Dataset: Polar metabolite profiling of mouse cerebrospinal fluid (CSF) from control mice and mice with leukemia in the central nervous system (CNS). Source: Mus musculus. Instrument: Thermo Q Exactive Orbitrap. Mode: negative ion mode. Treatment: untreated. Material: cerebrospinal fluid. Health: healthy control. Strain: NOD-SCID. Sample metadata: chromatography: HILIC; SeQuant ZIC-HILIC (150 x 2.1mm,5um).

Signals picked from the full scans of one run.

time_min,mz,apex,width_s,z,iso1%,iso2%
9.57,166.070,5.2e5,25,-,-,-
9.57,164.036,5.0e5,25,-,-,-
9.60,333.028,5.4e6,29,-,-,-
9.60,291.073,4.7e6,13,-,-,-
9.60,229.977,4.5e6,12,1,11,-
9.60,155.001,4.3e6,99,-,-,-
9.60,169.014,2.5e6,19,-,-,-
9.60,406.009,2.1e6,14,-,-,-
9.60,305.033,1.8e6,42,-,-,-
9.60,225.100,1.8e6,12,-,-,-
9.60,329.052,1.7e6,19,-,-,-
9.60,243.015,1.6e6,11,-,-,-
9.60,563.987,1.3e6,20,-,-,-
9.60,350.042,1.1e6,18,-,-,-
9.60,255.015,8.9e5,13,-,-,-
9.60,393.049,8.5e5,15,-,-,-
9.60,275.022,8.1e5,22,-,-,-
9.60,188.057,7.6e5,16,-,-,-
9.60,435.060,7.5e5,31,-,-,-
9.60,244.046,6.2e5,14,-,-,-
9.60,271.987,6.0e5,12,-,-,-
9.60,131.024,6.0e5,22,-,-,-
9.60,381.094,6.0e5,19,-,-,-
9.60,348.058,5.7e5,11,-,-,-
9.60,145.008,5.5e5,8,-,-,-
9.60,153.990,5.2e5,40,-,-,-
9.60,138.056,4.8e5,24,-,-,-
9.60,391.069,4.8e5,18,-,-,-
9.62,182.010,4.8e6,18,-,-,-
9.62,309.019,4.2e6,12,1,14,-
9.62,138.020,4.2e6,21,-,-,-
9.62,396.999,3.3e6,14,-,-,-
9.62,309.064,3.2e6,3,-,-,-
9.62,127.999,2.5e6,79,-,-,-
9.62,279.053,1.8e6,5,-,-,-
9.62,121.041,1.8e6,81,-,-,-
9.62,177.041,1.7e6,26,-,-,-
9.62,211.025,1.4e6,16,-,-,-
9.62,153.019,1.0e6,40,-,-,-
9.62,210.034,6.9e5,14,-,-,-
9.62,185.987,6.4e5,14,-,-,-
9.62,191.011,6.0e5,6,-,-,-
9.62,292.076,5.4e5,11,-,-,-
9.62,121.070,5.1e5,33,-,-,-
9.62,307.989,4.6e5,11,-,-,-
9.62,191.029,4.6e5,8,-,-,-
9.62,432.976,4.6e5,13,-,-,-
9.64,332.031,1.2e6,22,-,-,-
9.65,82.030,1.7e6,61,-,-,-
9.65,422.004,1.4e6,10,1,7,-
9.65,383.065,1.3e6,17,1,5,-
9.65,257.982,8.7e5,8,-,-,-
9.65,353.009,8.0e5,12,-,-,-
9.65,297.083,5.4e5,10,-,-,-
9.65,100.988,5.2e5,8,-,-,-
9.65,88.012,5.1e5,13,-,-,-
9.67,111.009,5.1e6,43,-,-,-
9.67,136.040,1.1e6,110,-,-,-
9.67,384.051,7.3e5,14,-,-,-
9.67,183.030,7.2e5,48,-,-,-
9.67,398.003,5.7e5,12,-,-,-
9.67,156.030,5.2e5,41,-,-,-
9.67,278.052,5.1e5,14,-,-,-
9.69,315.036,7.2e5,23,-,-,-
9.70,383.048,5.5e6,15,-,-,-
9.70,351.038,4.1e6,18,1,13,-
9.70,321.047,4.0e6,26,-,-,-
9.70,401.058,3.6e6,15,1,22,-
9.70,74.025,3.0e6,16,-,-,-
9.70,589.027,2.4e6,12,-,-,-
9.70,381.049,2.3e6,15,1,10,-
9.70,408.048,2.0e6,13,-,-,-
9.70,419.067,1.9e6,15,-,-,-
9.70,219.051,1.5e6,43,-,-,-
9.70,465.070,1.4e6,31,1,20,-
9.70,271.046,1.3e6,31,-,-,-
9.70,397.044,1.1e6,18,-,-,-
9.70,205.036,1.1e6,21,-,-,-
9.70,463.055,6.7e5,18,-,-,-
9.70,426.058,6.5e5,6,-,-,-
9.70,380.052,6.1e5,15,-,-,-
9.70,369.048,5.7e5,29,-,-,-
9.70,334.032,5.4e5,22,-,-,-
9.70,395.028,5.1e5,13,-,-,-
9.70,343.031,4.7e5,18,-,-,-
9.70,166.051,4.6e5,37,-,-,-
9.72,292.068,2.3e6,23,-,-,-
9.72,371.048,2.0e6,23,-,-,-
9.72,427.054,1.5e6,14,-,-,-
9.73,204.023,1.1e6,14,-,-,-
9.73,382.101,6.5e5,10,-,-,-
9.73,590.030,5.3e5,13,-,-,-
9.75,108.043,7.8e5,22,-,-,-
9.75,127.040,5.0e5,27,-,-,-
9.75,207.015,4.6e5,11,-,-,-
9.78,259.046,1.4e6,24,-,-,-
9.78,197.977,6.6e5,14,-,-,-
9.78,495.080,6.2e5,24,-,-,-
9.78,132.030,6.0e5,14,-,-,-
9.81,339.960,4.9e6,16,1,18,8
9.81,405.069,4.1e6,21,1,16,-
9.81,304.068,3.3e6,19,1,15,-
9.81,207.051,9.4e5,21,-,-,-
9.81,295.886,8.9e5,53,-,-,-
9.81,163.061,8.5e5,84,-,-,-
9.81,317.052,8.1e5,16,-,-,-
9.81,297.883,7.8e5,35,-,-,-
9.81,389.073,7.4e5,25,-,-,-
9.81,135.025,7.4e5,19,-,-,-
9.81,349.023,6.6e5,30,-,-,-
9.81,139.051,4.8e5,19,-,-,-
9.81,322.050,4.7e5,22,-,-,-
9.83,229.036,2.4e6,15,-,-,-
9.83,251.041,7.7e5,14,-,-,-
9.83,197.996,6.2e5,10,-,-,-
9.86,273.026,4.5e6,16,-,-,-
9.86,174.041,4.4e6,11,-,-,-
9.86,134.046,2.7e6,18,-,-,-
9.86,301.057,1.5e6,15,-,-,-
9.86,131.083,1.3e6,13,-,-,-
9.86,279.053,1.2e6,3,-,-,-
9.86,309.064,1.2e6,4,-,-,-
9.86,174.089,1.1e6,13,-,-,-
9.86,316.068,9.7e5,17,-,-,-
9.86,257.982,9.1e5,10,-,-,-
9.86,185.009,8.5e5,43,-,-,-
9.86,322.079,7.5e5,16,-,-,-
9.86,204.088,6.1e5,19,-,-,-
9.86,166.055,5.8e5,64,-,-,-
9.86,426.938,5.3e5,6,-,-,-
9.89,333.047,4.5e6,16,-,-,-
9.89,152.060,2.6e6,13,-,-,-
9.89,249.062,2.2e6,19,-,-,-
9.89,137.036,8.0e5,13,-,-,-
9.89,100.987,5.7e5,16,-,-,-
9.89,390.049,5.4e5,20,-,-,-
9.89,192.052,5.1e5,13,-,-,-
9.91,131.035,1.6e6,21,-,-,-
9.91,153.067,1.6e6,121,-,-,-
9.91,319.068,9.2e5,22,-,-,-
9.91,367.089,9.0e5,30,-,-,-
9.93,352.998,3.2e6,11,-,-,-
9.93,354.994,1.8e6,11,1,16,60
9.94,239.115,3.9e6,12,-,-,-
9.94,201.041,3.8e6,16,-,-,-
9.94,476.073,7.0e5,12,-,-,-
9.94,381.105,6.3e5,35,-,-,-
9.97,193.036,4.8e6,13,-,-,-
9.97,379.033,3.7e6,33,1,16,-
9.97,447.060,3.4e6,11,1,16,-
9.97,278.060,1.6e6,33,-,-,-
9.97,248.050,1.6e6,12,1,18,-
9.97,493.065,1.1e6,16,1,9,-
9.97,378.037,9.7e5,32,-,-,-
9.97,446.063,6.1e5,12,-,-,-
9.97,240.119,5.6e5,8,-,-,-
9.97,261.025,5.5e5,25,-,-,-
9.97,475.054,5.4e5,10,-,-,-
9.97,478.074,4.7e5,11,-,-,-
9.97,102.020,4.6e5,29,-,-,-
9.99,362.054,9.3e5,11,-,-,-
9.99,126.020,1.9e6,124,-,-,-
9.99,174.077,1.8e6,355,-,-,-
9.99,144.030,1.4e6,97,-,-,-
9.99,492.078,1.4e6,7,-,-,-
9.99,202.036,1.1e6,16,-,-,-
9.99,272.041,1.0e6,24,1,6,-
9.99,232.047,9.8e5,21,-,-,-
9.99,502.981,8.5e5,7,-,-,-
9.99,374.054,7.8e5,21,-,-,-
9.99,453.089,7.1e5,18,-,-,-
9.99,191.011,6.8e5,24,-,-,-
9.99,426.006,6.7e5,10,-,-,-
9.99,117.037,5.6e5,61,-,-,-
9.99,505.065,5.5e5,24,-,-,-
9.99,461.075,5.0e5,10,-,-,-
9.99,406.993,4.7e5,13,-,-,-
9.99,152.996,4.6e5,18,-,-,-
10.01,405.030,1.7e6,11,-,-,-
10.02,425.004,3.5e6,11,-,-,-
10.02,336.047,3.4e6,54,-,-,-
10.02,477.070,2.5e6,13,-,-,-
10.02,76.012,2.3e6,13,-,-,-
10.02,118.999,1.9e6,16,-,-,-
10.02,137.041,1.8e6,13,-,-,-
10.02,362.042,1.6e6,36,-,-,-
10.02,302.052,1.2e6,27,-,-,-
10.02,132.030,1.2e6,18,-,-,-
10.02,188.057,1.2e6,14,-,-,-
10.02,361.023,1.0e6,32,-,-,-
10.02,437.084,9.7e5,12,-,-,-
10.02,294.994,8.7e5,13,-,-,-
10.02,77.013,7.6e5,11,-,-,-
10.02,295.067,7.4e5,40,-,-,-
10.02,191.029,6.4e5,8,-,-,-
10.02,304.061,5.3e5,14,-,-,-
10.05,321.083,1.2e6,35,-,-,-
10.05,332.063,9.7e5,21,-,-,-
10.05,508.054,6.6e5,11,-,-,-
10.05,345.047,5.4e5,50,-,-,-
